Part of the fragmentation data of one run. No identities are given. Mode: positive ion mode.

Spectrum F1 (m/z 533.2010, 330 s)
ions = [(362.1292,100),(105.0336,45),(163.0770,31),(301.1107,20),(503.1397,13),(197.0143,12),(179.0018,12),(363.1326,11),(160.9909,10),(215.0239,8),(399.1147,7),(521.1479,5),(504.1400,3),(149.0611,3)]

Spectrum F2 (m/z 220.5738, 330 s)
ions = [(105.0340,100),(197.0108,28),(215.0243,18),(179.0018,15),(160.9922,13),(163.0750,9),(216.0262,5),(149.9976,4),(121.1019,3),(81.0668,3),(187.1254,3),(193.0177,3),(218.0668,3),(189.0457,3)]

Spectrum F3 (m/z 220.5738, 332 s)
ions = [(105.0330,100),(163.0769,33),(215.0228,19),(179.0010,16),(197.0114,14),(81.0698,8),(209.0681,8),(160.9910,8),(106.0367,7),(77.0376,7),(211.0336,7),(104.9676,4),(192.1792,4),(193.0153,4)]

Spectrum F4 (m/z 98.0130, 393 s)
ions = [(96.0105,100),(88.0058,96),(83.9966,55)]

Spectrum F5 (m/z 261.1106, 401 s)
ions = [(261.1126,100),(146.0459,19),(238.8769,15),(169.0895,15),(112.9984,14),(137.1348,14),(148.9413,14),(220.9920,14),(102.1314,13),(144.9828,13),(200.1454,13),(179.0825,12),(226.8931,12),(130.9500,11)]

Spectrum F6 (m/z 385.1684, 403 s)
ions = [(383.3165,100),(304.9189,24),(189.0098,22),(143.0004,22),(164.9945,20),(220.0872,18),(153.0221,18),(327.1502,18),(177.0010,17),(143.9875,17),(140.9962,17),(197.0560,17),(135.0860,16),(177.0220,16)]

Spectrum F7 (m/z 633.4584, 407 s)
ions = [(633.4558,100),(307.2652,8),(121.0692,4),(149.1266,3),(81.0304,3),(337.7580,3),(437.2706,3),(631.3502,3),(198.8488,3),(630.6246,3),(97.0650,3),(225.1132,3),(155.0831,2),(177.1203,2)]

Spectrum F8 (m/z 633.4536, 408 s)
ions = [(633.4541,100),(307.2690,11),(444.2812,6),(337.1040,5),(428.1375,5),(231.1403,5),(421.1953,5),(101.0475,5),(566.0353,5),(214.0835,4),(431.2293,4),(630.3992,4),(109.0660,4),(97.1031,4)]

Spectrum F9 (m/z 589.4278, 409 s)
ions = [(589.4311,100),(307.2737,6),(255.0788,4),(110.1073,4),(172.1043,3),(376.2060,3),(299.1346,3),(337.2024,3),(527.1406,3),(151.9893,3),(237.1088,3),(283.1167,3),(289.2556,3),(491.4593,3)]

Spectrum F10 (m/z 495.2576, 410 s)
ions = [(495.2538,100),(188.0762,12),(493.3365,11),(493.3229,9),(145.1065,9),(133.0782,8),(161.1281,8),(200.1486,8),(380.1186,8),(422.6923,8),(99.0798,8),(130.0663,8),(137.0610,8),(199.1183,8)]

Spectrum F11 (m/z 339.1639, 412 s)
ions = [(337.1062,100),(337.1682,17),(189.0058,11),(185.0105,8),(225.0416,8),(335.1556,8),(203.0229,6),(157.0139,6),(239.0573,5),(154.9622,5),(241.0564,5),(132.9961,5),(226.0446,5),(191.0007,5)]

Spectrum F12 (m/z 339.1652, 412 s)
ions = [(337.1083,100),(337.1671,10),(189.0045,8),(174.9912,7),(239.0598,6),(154.9939,6),(203.0239,6),(190.9996,4),(165.0213,4),(158.9964,3),(205.0154,3),(201.0225,3),(335.1560,3),(140.9869,3)]

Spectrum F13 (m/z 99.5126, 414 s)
ions = [(97.0104,100),(88.0039,24),(98.0031,10),(76.9334,8),(92.9509,7),(89.0014,5),(96.0112,5),(87.0045,5),(97.9555,4),(79.9960,4)]

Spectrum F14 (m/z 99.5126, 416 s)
ions = [(97.0097,100),(88.0047,55),(97.1355,13),(78.9959,11),(89.9998,10),(89.0071,9),(75.9353,8)]

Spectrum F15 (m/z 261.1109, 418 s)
ions = [(261.1085,100),(235.8919,17),(109.0955,16),(178.8478,16),(205.8904,15),(197.8768,13),(238.8803,13),(245.0170,12),(219.0174,11),(168.9732,11),(193.9954,10),(233.8412,10),(251.8522,10),(176.0052,8)]

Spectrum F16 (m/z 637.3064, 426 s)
ions = [(637.3105,100),(581.2427,76),(337.0247,37),(147.1161,23),(582.2497,20),(393.0830,13),(583.2518,7),(175.0198,6),(525.1767,5),(469.1119,5),(394.0947,4),(148.1229,4),(83.0487,4),(383.0562,3)]

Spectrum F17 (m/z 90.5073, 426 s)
ions = [(88.0025,100),(88.5062,41),(78.9990,35)]

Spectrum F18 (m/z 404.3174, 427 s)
ions = [(166.0881,100),(120.0805,88),(404.3162,17),(121.0830,10),(85.1040,6),(193.1184,5),(103.0566,5),(131.0475,5),(385.3052,5),(89.0644,5),(189.9952,4),(85.0894,4),(116.0576,4),(177.0113,4)]

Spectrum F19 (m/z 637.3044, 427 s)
ions = [(581.2466,100),(637.3109,54),(337.0294,31),(147.1208,22),(393.0870,20),(133.0070,16),(470.1205,15),(582.2492,13),(525.1809,13),(601.2452,11),(181.1081,10),(526.1982,10),(118.0890,10),(337.1170,10)]

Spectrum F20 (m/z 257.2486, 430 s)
ions = [(257.2511,100),(89.0615,43),(84.0939,25),(217.8844,25),(173.1547,24),(145.1218,23),(153.1315,21),(191.1684,21),(95.0177,19),(139.0796,18),(95.0872,17),(133.9725,17),(85.1025,16),(231.9079,16)]

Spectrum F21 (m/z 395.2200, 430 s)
ions = [(367.2005,100),(349.1906,40),(369.1956,37),(174.9924,29),(189.0065,28),(331.1788,24),(351.1885,21),(116.9812,18),(131.0010,17),(156.9767,14),(209.0853,13),(140.9857,13),(333.1765,13),(199.0273,12)]

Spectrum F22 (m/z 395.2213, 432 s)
ions = [(367.2018,100),(349.1907,49),(331.1812,48),(174.9908,36),(116.9736,35),(189.0062,34),(184.9886,29),(131.0014,24),(142.9956,22),(369.1999,18),(368.2051,18),(181.0508,16),(173.0105,15),(140.9867,15)]

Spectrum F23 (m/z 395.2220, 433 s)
ions = [(367.2003,100),(349.1901,57),(174.9929,50),(331.1835,37),(189.0068,31),(369.1995,21),(116.9740,20),(368.2023,19),(158.9961,14),(128.9848,13),(181.0574,12),(176.9944,12),(131.0018,12),(148.9646,11)]

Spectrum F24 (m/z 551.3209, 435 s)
ions = [(551.3189,100),(299.0644,15),(225.0440,14),(268.9810,12),(223.0674,10),(371.1082,10),(527.9992,9),(431.5127,9),(119.9533,8),(355.0702,8),(283.0345,8),(285.0126,8),(133.1061,7),(267.0129,7)]

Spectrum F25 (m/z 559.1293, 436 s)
ions = [(559.1333,100),(224.0690,7),(191.0034,6),(373.1021,5),(227.0446,4),(270.9924,4),(267.0114,4),(365.9812,4),(225.0681,4),(326.1020,4),(356.0715,4),(370.2920,4),(515.7761,4),(226.0395,3)]

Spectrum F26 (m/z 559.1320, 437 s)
ions = [(559.1307,100),(225.0481,25),(351.1859,10),(357.0212,10),(382.7197,9),(308.8187,8),(371.1041,8),(225.0094,8),(269.9881,8),(296.7990,7),(452.3387,7),(194.1282,7),(297.0969,7),(121.0633,7)]

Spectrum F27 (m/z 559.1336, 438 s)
ions = [(559.1308,100),(225.0407,16),(371.0963,15),(302.0652,12),(223.0629,11),(90.0682,10),(124.8577,10),(179.1180,10),(245.1474,10),(224.0640,10),(95.0903,10),(163.9782,10),(285.0273,9),(281.1377,9)]

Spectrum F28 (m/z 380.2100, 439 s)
ions = [(339.1818,100),(357.1939,82),(174.9880,49),(170.9968,46),(203.0203,41),(189.0043,40),(140.9865,36),(185.0132,27),(132.9957,26),(169.0186,23),(143.0003,20),(359.1954,20),(195.0690,19),(152.9959,19)]

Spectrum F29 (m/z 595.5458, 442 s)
ions = [(595.5460,100),(95.0147,16),(558.3148,15),(279.2408,12),(337.1401,11),(319.0850,11),(75.0245,9),(577.4547,9),(235.0979,9),(215.1547,8),(557.2983,8),(156.1857,8),(184.8884,8),(330.0822,8)]

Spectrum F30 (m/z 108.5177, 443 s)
ions = [(97.0092,100),(106.0168,79),(98.0110,70),(96.0104,38),(82.9976,35),(76.9408,34),(80.0562,30),(97.9668,28),(91.9641,27)]

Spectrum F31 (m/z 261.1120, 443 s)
ions = [(261.1127,100),(233.9053,17),(211.8569,14),(246.9026,13),(95.0209,12),(243.8556,12),(115.9646,12),(170.0249,11),(238.8755,11),(258.0805,11),(137.1317,10),(149.1113,9),(234.9089,9),(244.1050,9)]

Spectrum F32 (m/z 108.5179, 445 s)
ions = [(106.0146,100),(88.0054,54),(84.0024,31),(98.0157,28),(101.0114,17)]

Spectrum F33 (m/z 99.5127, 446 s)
ions = [(97.0100,100),(98.0054,46),(88.0041,34),(89.0048,12),(83.9963,9),(94.0279,8),(97.1311,7),(75.9246,5),(76.9358,5)]

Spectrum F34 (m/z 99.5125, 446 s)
ions = [(97.0099,100),(88.0040,42),(78.9984,19),(98.0087,14),(89.0031,7),(93.0033,7),(87.0013,5),(75.9351,3),(83.9983,3),(94.0006,3),(85.9342,2),(79.9759,2)]

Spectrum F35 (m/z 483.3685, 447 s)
ions = [(483.3714,100),(125.0958,55),(189.1138,48),(227.1292,43),(171.0993,33),(190.1289,18),(240.2484,18),(481.3752,17),(137.0840,14),(163.0662,13),(479.2260,13),(126.1022,13),(135.0843,13),(159.0178,12)]

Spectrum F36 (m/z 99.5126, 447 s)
ions = [(97.0095,100),(88.0042,76),(98.0053,37),(83.9982,12),(97.1089,7),(77.9983,6),(78.9997,6),(97.1239,6),(84.9944,5),(88.0410,4),(88.9987,3),(82.0627,1),(91.0024,1)]

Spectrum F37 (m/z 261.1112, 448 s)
ions = [(261.1137,100),(252.9034,25),(238.8862,22),(213.9595,16),(232.8641,15),(248.9023,15),(231.8757,14),(203.9388,13),(203.0718,12),(231.8185,12),(210.8905,10),(256.8899,10),(174.8658,9),(184.9508,8)]

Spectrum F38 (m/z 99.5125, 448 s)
ions = [(97.0090,100),(88.0038,59),(98.0081,23),(89.0023,14),(79.0003,7),(87.9764,4),(93.0024,4),(79.9976,4)]

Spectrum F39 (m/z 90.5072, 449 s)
ions = [(88.0046,100),(84.9474,24),(79.0222,18)]

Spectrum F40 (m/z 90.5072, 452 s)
ions = [(88.0043,100),(88.5088,49),(79.5041,43),(79.0016,40)]

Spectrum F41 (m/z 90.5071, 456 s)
ions = [(88.0045,100),(78.9998,21),(88.0459,20)]

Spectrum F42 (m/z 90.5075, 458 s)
ions = [(88.0054,100),(88.0300,24),(87.9858,23)]

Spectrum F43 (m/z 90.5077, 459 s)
ions = [(88.0047,100),(89.0018,87),(79.0002,56),(88.5011,32)]

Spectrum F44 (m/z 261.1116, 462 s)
ions = [(261.1133,100),(254.9041,20),(253.9243,17),(196.8694,16),(221.0814,15),(232.8897,14),(237.8861,14),(76.9298,13),(94.9427,13),(219.1010,12),(220.8704,11),(233.8966,11),(201.9185,11),(210.8837,11)]

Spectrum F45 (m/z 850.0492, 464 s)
ions = [(808.0038,100),(809.0110,27),(675.9893,19),(451.9565,11),(245.9361,10),(655.9806,9),(246.9272,8),(255.9491,8),(236.9645,8),(340.9290,8),(226.9165,7),(681.7953,7),(279.1551,6),(443.6815,6)]

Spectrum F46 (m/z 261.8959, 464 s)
ions = [(251.9110,100),(137.1306,50),(215.8917,44),(233.0319,44),(258.8809,44),(233.1261,42),(156.1013,41),(146.9943,40),(165.0496,36),(151.9427,34),(117.9750,33),(221.8639,33),(237.9767,31),(205.1235,30)]

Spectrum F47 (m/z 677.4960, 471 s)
ions = [(108.0858,100),(117.0931,76),(166.1273,62),(87.0431,29),(99.0829,29),(365.1222,28),(115.0747,28),(337.0959,25),(97.0625,23),(101.0995,21),(366.1446,20),(658.5005,19),(338.1010,17),(233.1729,15)]

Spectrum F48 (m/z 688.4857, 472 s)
ions = [(117.0907,100),(157.1051,67),(115.0762,59),(505.3440,57),(389.2582,45),(81.0297,37),(175.1322,36),(99.0800,36),(447.2906,35),(233.1763,35),(564.3892,27),(448.3135,26),(563.3947,26),(503.3313,24)]

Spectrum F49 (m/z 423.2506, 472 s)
ions = [(377.2209,100),(395.2275,78),(359.2077,41),(174.9967,35),(132.1023,32),(101.0601,24),(132.9976,21),(153.0220,21),(397.2242,21),(184.9874,19),(191.1821,18),(143.0041,18),(132.9585,16),(169.0499,16)]

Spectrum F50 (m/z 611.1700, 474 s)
ions = [(355.0706,100),(609.3610,65),(225.0460,61),(371.1022,61),(223.0640,56),(285.0106,50),(356.0749,47),(299.0666,42),(267.0011,30),(250.9694,27),(357.0666,23),(281.0534,22),(429.0880,17),(207.0326,17)]

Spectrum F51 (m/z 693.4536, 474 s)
ions = [(693.4585,100),(171.1006,12),(691.4324,11),(691.4792,10),(297.0650,10),(405.2169,9),(211.0904,8),(525.3442,8),(86.0973,8),(192.0208,8),(163.9838,8),(447.2993,8),(459.1924,8),(154.9883,7)]

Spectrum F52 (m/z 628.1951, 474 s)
ions = [(355.0732,100),(223.0660,78),(225.0446,69),(371.1050,58),(285.0099,40),(372.1026,36),(299.0610,33),(268.9819,24),(191.0015,23),(356.0777,21),(149.0453,20),(357.0718,19),(227.0202,19),(207.0308,18)]

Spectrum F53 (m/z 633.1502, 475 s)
ions = [(633.1514,100),(373.1000,8),(357.0685,8),(371.1002,8),(297.0805,6),(223.0688,6),(374.1036,5),(355.0716,5),(225.0499,4),(301.0663,4),(356.0706,4),(299.0831,4),(300.0685,3),(372.1047,3)]

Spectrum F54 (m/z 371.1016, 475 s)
ions = [(331.3065,100),(285.0129,68),(355.0739,47),(267.0026,42),(91.0565,40),(268.9768,34),(313.2921,31),(303.0281,27),(332.3057,23),(356.0731,22),(202.9633,20),(307.1810,19),(193.9693,18),(294.9670,18)]

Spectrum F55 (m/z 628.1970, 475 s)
ions = [(223.0620,100),(299.0651,100),(355.0732,95),(371.1035,91),(225.0433,88),(285.0102,65),(356.0696,54),(267.0083,53),(207.0323,44),(297.0807,38),(265.0193,32),(300.0672,29),(227.0474,24),(268.9768,24)]

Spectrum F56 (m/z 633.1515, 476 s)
ions = [(633.1505,100),(223.0643,17),(301.0685,10),(355.0782,9),(374.0857,8),(629.4564,8),(196.9760,7),(225.0481,7),(101.0630,7),(371.1040,6),(299.0652,5),(190.9993,5),(226.0469,5),(335.1993,5)]

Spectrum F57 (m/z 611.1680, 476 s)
ions = [(355.0740,100),(371.1030,57),(609.3627,39),(223.0682,31),(267.0043,29),(357.0680,24),(225.0439,21),(299.0608,19),(285.0087,17),(372.1008,15),(286.0084,15),(429.0907,14),(356.0772,13),(250.9670,13)]

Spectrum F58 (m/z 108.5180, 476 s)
ions = [(108.5180,100),(100.5102,36),(98.5128,20),(86.5027,15),(77.5004,14),(87.5067,13),(97.0071,9),(97.9501,8)]

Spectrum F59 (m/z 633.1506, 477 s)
ions = [(633.1492,100),(373.0896,16),(631.4388,11),(299.0694,11),(347.7553,10),(357.0664,10),(372.1065,10),(202.8683,9),(108.0853,9),(271.1108,9),(383.1399,9),(266.0185,9),(119.9548,8),(239.1753,8)]

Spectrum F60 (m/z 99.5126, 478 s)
ions = [(97.0095,100),(88.0046,30),(98.0057,19),(78.9993,8),(89.0072,7),(84.9462,5),(79.9977,4)]

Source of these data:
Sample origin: Homo sapiens
MS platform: maXis
Study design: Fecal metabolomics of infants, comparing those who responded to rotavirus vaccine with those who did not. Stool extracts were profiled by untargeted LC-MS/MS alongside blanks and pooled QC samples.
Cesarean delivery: Yes
Extract: 90% ethanol
Clinical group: rotavirus vaccine responder
Treatment: antibiotic use: <1 month
Material: stool
Data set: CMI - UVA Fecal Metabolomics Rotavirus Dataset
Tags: CMI, GNPS, Fecal, Metabolomics
Accession: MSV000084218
